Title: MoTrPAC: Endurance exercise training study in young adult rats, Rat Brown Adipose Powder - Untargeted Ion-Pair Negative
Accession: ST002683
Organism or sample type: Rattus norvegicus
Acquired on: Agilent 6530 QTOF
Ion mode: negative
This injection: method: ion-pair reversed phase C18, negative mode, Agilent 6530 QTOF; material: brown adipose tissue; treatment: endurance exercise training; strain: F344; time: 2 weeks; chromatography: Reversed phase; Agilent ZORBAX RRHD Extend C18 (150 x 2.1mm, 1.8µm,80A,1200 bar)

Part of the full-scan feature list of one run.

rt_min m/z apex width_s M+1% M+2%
11.06 1078.929 8.9e3 8 27 15
11.06 1087.878 6.7e3 9 36 15
11.06 748.115 3.9e3 6 40 -
11.06 618.922 3.1e3 9 - -
11.06 809.114 2.0e3 5 - -
11.07 1109.859 3.1e3 9 29 -
11.09 462.191 5.0e3 11 27 12
11.09 1100.911 4.4e3 8 32 -
11.09 643.879 4.3e3 9 18 -
11.09 1122.892 3.3e3 7 36 25
11.11 634.930 6.8e3 13 16 -
11.11 719.907 5.5e3 12 16 -
11.11 426.022 4.2e3 52 - -
11.11 697.923 2.6e3 13 - -
11.11 824.179 2.4e3 12 40 -
11.12 889.862 3.3e3 12 16 -
11.12 772.180 2.9e3 5 - -
11.14 804.884 5.0e3 11 20 -
11.19 749.925 4.2e3 11 47 23
11.19 486.876 2.9e3 9 - -
11.19 656.831 2.0e3 11 - -
11.21 194.989 5.1e3 7 - -
11.21 379.296 2.4e3 6 - -
11.22 115.921 6.5e3 11 - -
11.22 823.122 4.8e3 5 39 -
11.22 792.174 4.0e3 6 22 -
11.22 590.964 3.8e3 6 - -
11.22 62.988 3.6e3 9 - -
11.22 822.128 3.5e3 5 - -
11.22 161.914 3.4e3 11 - -
11.22 401.899 2.9e3 9 - -
11.22 241.011 2.8e3 7 - -
11.22 459.194 2.5e3 6 - -
11.22 99.926 2.1e3 10 - -
11.22 741.808 2.0e3 7 - -
11.24 100.934 7.0e3 9 - -
11.24 395.149 5.6e3 10 24 8
11.24 63.993 5.3e3 9 - -
11.24 951.134 4.4e3 7 53 44
11.24 116.928 2.9e3 13 - -
